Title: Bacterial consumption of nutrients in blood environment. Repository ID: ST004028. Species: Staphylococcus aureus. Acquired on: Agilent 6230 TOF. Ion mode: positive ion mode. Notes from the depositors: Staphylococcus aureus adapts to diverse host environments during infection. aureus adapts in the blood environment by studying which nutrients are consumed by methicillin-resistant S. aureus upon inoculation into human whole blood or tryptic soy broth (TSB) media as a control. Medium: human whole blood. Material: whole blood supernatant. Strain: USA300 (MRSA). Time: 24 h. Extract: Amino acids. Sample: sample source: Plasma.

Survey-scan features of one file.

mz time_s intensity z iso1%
335.036 1282 9.8e3 - -
179.541 1282 9.1e3 - -
266.111 1282 7.2e3 - -
323.162 1283 8.4e3 - -
213.104 1284 1.6e4 - -
233.079 1284 1.4e4 - -
235.108 1284 1.2e4 - -
84.995 1284 9.9e3 - -
127.032 1285 2.9e4 - -
200.006 1285 1.4e4 - -
280.157 1285 9.5e3 - -
240.123 1285 9.2e3 - -
254.119 1285 8.1e3 - -
209.187 1285 7.2e3 - -
250.178 1285 6.5e3 - -
339.206 1285 6.5e3 - -
200.054 1286 1.2e4 - -
142.071 1286 8.9e3 - -
189.061 1286 7.1e3 - -
127.069 1287 2.8e4 - -
215.118 1287 2.5e4 - -
309.141 1287 1.4e4 - -
321.031 1287 6.7e3 - -
205.061 1288 1.5e4 - -
281.134 1290 1.1e4 - -
325.161 1290 7.9e3 - -
322.184 1291 1.7e4 - -
248.088 1291 1.4e4 - -
278.148 1291 9.7e3 - -
192.081 1293 1.0e4 - -
199.087 1293 9.9e3 - -
273.085 1293 9.2e3 - -
270.112 1294 1.3e4 - -
291.100 1294 1.2e4 - -
170.074 1294 1.1e4 - -
150.123 1294 9.6e3 - -
268.125 1294 9.2e3 - -
172.087 1295 1.1e4 - -
313.998 1295 9.2e3 - -
250.177 1295 6.4e3 - -
327.144 1296 1.2e4 - -
316.976 1296 7.2e3 - -
127.047 1297 2.9e4 - -
248.091 1297 1.2e4 - -
278.144 1297 1.0e4 - -
280.160 1297 9.7e3 - -
56.974 1298 9.1e3 - -
276.088 1298 8.3e3 - -
279.126 1299 1.2e4 - -
302.972 1299 7.8e3 - -
200.006 1300 1.3e4 - -
277.122 1300 1.0e4 - -
296.157 1300 9.3e3 - -
294.016 1300 6.5e3 - -
159.007 1301 1.4e4 - -
287.093 1301 1.3e4 - -
313.161 1301 9.8e3 - -
219.138 1301 7.1e3 - -
134.085 1302 2.1e4 - -
154.074 1302 7.6e3 - -
159.075 1302 7.4e3 - -
205.059 1303 1.4e4 - -
192.080 1303 9.6e3 - -
323.160 1303 8.9e3 - -
321.137 1303 6.3e3 - -
273.082 1304 7.9e3 - -
322.241 1304 7.6e3 - -
189.065 1304 7.1e3 - -
235.113 1305 1.3e4 - -
337.056 1305 1.0e4 - -
240.125 1305 9.2e3 - -
77.508 1305 6.4e3 - -
199.086 1306 1.0e4 - -
266.108 1306 8.5e3 - -
104.061 1306 6.6e3 - -
104.105 1307 1.3e4 - -
297.157 1307 1.1e4 - -
278.147 1308 9.2e3 - -
232.152 1308 8.6e3 - -
213.102 1310 1.5e4 - -
246.066 1311 1.9e4 - -
144.119 1311 1.6e4 - -
281.136 1311 1.2e4 - -
280.158 1311 1.0e4 - -
520.343 1311 6.4e3 - -
127.032 1312 2.9e4 - -
234.114 1312 1.3e4 - -
273.087 1312 9.0e3 - -
254.117 1312 8.8e3 - -
216.084 1312 7.6e3 - -
256.117 1312 6.3e3 - -
127.069 1313 2.7e4 - -
327.072 1313 1.1e4 - -
302.976 1313 8.0e3 - -
171.090 1314 1.7e4 - -
292.149 1314 6.7e3 - -
235.108 1315 1.3e4 - -
84.995 1315 1.0e4 - -
199.128 1315 1.0e4 - -
264.110 1315 7.3e3 - -
